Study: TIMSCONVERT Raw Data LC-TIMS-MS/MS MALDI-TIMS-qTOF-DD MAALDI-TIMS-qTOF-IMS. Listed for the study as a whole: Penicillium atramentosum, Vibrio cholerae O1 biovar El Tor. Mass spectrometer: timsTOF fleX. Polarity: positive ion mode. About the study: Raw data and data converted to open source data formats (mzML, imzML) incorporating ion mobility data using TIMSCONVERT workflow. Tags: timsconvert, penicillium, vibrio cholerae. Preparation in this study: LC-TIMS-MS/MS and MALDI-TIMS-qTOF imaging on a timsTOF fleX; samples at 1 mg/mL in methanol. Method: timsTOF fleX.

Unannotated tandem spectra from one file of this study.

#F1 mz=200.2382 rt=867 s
116.144 (4.5) 116.146 (6.4) 116.147 (1.9) 117.149 (0.6) 200.238 (56.0) 200.241 (100.0)

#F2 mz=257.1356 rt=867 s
125.040 (36.6) 126.975 (50.0) 126.977 (16.5) 217.084 (7.7) 238.991 (40.7) 257.135 (100.0) 257.137 (31.9)

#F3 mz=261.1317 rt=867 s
184.125 (6.1) 229.065 (8.2) 261.131 (43.0) 261.133 (100.0)

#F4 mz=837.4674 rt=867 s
130.006 (5.3) 701.071 (21.8) 835.405 (19.7) 837.457 (100.0) 837.461 (17.0) 837.470 (53.2) 837.480 (24.5)

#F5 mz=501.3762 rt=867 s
102.092 (43.6) 102.130 (100.0) 102.133 (54.3) 107.026 (34.9) 359.113 (17.2) 359.215 (28.5) 463.359 (15.6) 501.373 (29.0) 501.376 (58.1) 501.380 (95.7)
501.384 (79.6)

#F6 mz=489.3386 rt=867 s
147.119 (6.4) 175.118 (7.2) 423.234 (6.5) 489.338 (44.9) 489.341 (100.0) 489.345 (76.4)

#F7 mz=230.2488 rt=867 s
198.220 (13.1) 230.251 (100.0)

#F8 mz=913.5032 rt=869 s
362.923 (11.9) 643.528 (12.7) 704.393 (16.4) 828.804 (17.6) 908.563 (14.1) 909.582 (13.1) 910.564 (11.4) 911.456 (12.2) 913.490 (23.8) 913.495 (26.0)
913.499 (39.2) 913.504 (14.4) 913.509 (76.2) 913.514 (100.0)

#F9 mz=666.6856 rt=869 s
128.146 (3.4) 130.159 (27.6) 130.161 (100.0) 130.163 (39.9) 131.163 (7.3) 131.167 (3.9) 666.691 (2.6)

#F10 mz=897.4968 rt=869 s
162.022 (21.1) 553.033 (21.5) 560.135 (23.7) 577.373 (16.3) 765.417 (14.8) 897.493 (53.0) 897.503 (100.0)

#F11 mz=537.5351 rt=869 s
281.299 (13.6) 281.344 (0.6) 282.281 (7.2) 283.285 (1.3) 299.310 (17.0) 300.314 (2.0) 519.523 (0.7) 519.534 (0.6) 521.524 (0.8) 537.539 (100.0)

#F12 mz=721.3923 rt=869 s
112.047 (8.0) 125.059 (14.9) 142.062 (12.9) 170.094 (5.5) 350.091 (5.8) 384.851 (12.1) 715.412 (4.1) 717.438 (4.2) 719.382 (9.6) 719.424 (6.9)
721.396 (100.0)

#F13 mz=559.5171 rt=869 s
559.485 (0.5) 559.518 (100.0) 559.522 (69.3) 559.544 (2.2) 559.548 (4.4)

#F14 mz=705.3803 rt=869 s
117.091 (9.2) 156.084 (9.9) 416.247 (16.5) 635.360 (6.7) 674.039 (1.4) 703.269 (6.7) 703.429 (6.4) 703.445 (8.3) 703.517 (4.0) 705.375 (43.9)
705.379 (49.9) 705.383 (66.1) 705.387 (100.0)

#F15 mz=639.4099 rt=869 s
271.990 (18.8) 282.289 (13.7) 477.462 (18.2) 573.415 (16.1) 633.449 (21.3) 633.457 (25.5) 633.461 (31.6) 634.464 (20.4) 636.392 (15.8) 637.313 (16.7)
639.405 (23.7) 639.409 (100.0) 639.413 (25.2) 639.417 (42.8)

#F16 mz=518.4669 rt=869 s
97.076 (4.1) 100.114 (3.2) 130.159 (4.8) 198.149 (13.2) 198.158 (5.1) 211.180 (7.3) 211.182 (12.3) 211.185 (5.7) 211.187 (7.8) 211.189 (3.9)
212.190 (2.5) 308.300 (3.9) 518.469 (65.3) 518.472 (100.0)

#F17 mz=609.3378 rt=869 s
609.342 (100.0) 609.346 (30.6) 609.374 (1.3) 609.378 (0.7)

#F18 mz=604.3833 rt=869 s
121.068 (25.7) 122.071 (28.4) 161.104 (17.8) 163.078 (26.4) 177.132 (100.0) 207.108 (28.6) 263.162 (52.5) 263.170 (62.7) 264.168 (22.8) 475.234 (24.5)
531.310 (30.3) 602.399 (18.7) 604.379 (40.9) 604.387 (89.7)

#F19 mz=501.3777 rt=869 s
102.090 (3.3) 102.130 (28.2) 230.114 (7.2) 400.261 (13.6) 411.213 (11.0) 501.373 (20.3) 501.380 (100.0)

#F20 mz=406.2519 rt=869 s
113.119 (6.3) 119.085 (19.2) 119.087 (8.3) 132.090 (5.9) 134.097 (4.9) 149.026 (7.4) 196.114 (11.9) 196.116 (11.7) 196.119 (19.9) 390.223 (5.1)
390.236 (4.6) 392.233 (4.7) 406.252 (42.3) 406.255 (100.0)

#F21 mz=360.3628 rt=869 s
117.071 (5.0) 119.088 (4.7) 119.093 (6.9) 268.304 (1.9) 303.298 (7.0) 360.366 (100.0)

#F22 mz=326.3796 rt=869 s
326.376 (33.3) 326.379 (38.7) 326.385 (100.0) 326.388 (30.4) 326.391 (32.5) 326.396 (32.1) 326.668 (22.1)

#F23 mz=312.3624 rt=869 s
312.328 (9.6) 312.361 (47.0) 312.364 (98.2) 312.367 (100.0) 312.370 (27.2) 312.389 (3.7)

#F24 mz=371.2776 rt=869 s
133.065 (4.8) 133.089 (25.1) 133.091 (100.0) 133.092 (82.6) 163.939 (19.3) 165.113 (9.7) 192.116 (34.8) 192.118 (39.6) 197.133 (30.0) 315.191 (28.5)
371.274 (32.4) 371.277 (93.7) 371.280 (91.8) 371.283 (58.4)

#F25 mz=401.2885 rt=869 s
98.986 (4.3) 199.075 (3.5) 299.165 (1.9) 367.086 (4.9) 401.292 (100.0)

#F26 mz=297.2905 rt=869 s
97.102 (13.3) 186.222 (3.1) 186.224 (17.3) 187.226 (22.4) 256.266 (32.9) 297.290 (42.5) 297.293 (100.0)

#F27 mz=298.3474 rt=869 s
186.219 (6.9) 186.224 (4.4) 236.207 (3.5) 254.284 (4.7) 256.018 (2.5) 256.269 (4.2) 268.263 (1.8) 298.345 (20.5) 298.348 (97.6) 298.351 (100.0)

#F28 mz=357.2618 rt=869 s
116.057 (2.8) 150.105 (4.1) 256.140 (2.3) 289.121 (3.0) 329.143 (6.4) 357.259 (13.3) 357.262 (31.0) 357.265 (100.0)

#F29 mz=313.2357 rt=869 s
156.084 (3.6) 313.233 (39.7) 313.236 (100.0) 313.239 (91.4)

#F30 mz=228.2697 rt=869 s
116.144 (38.7) 116.147 (11.7) 183.178 (20.1) 228.267 (42.0) 228.272 (100.0)
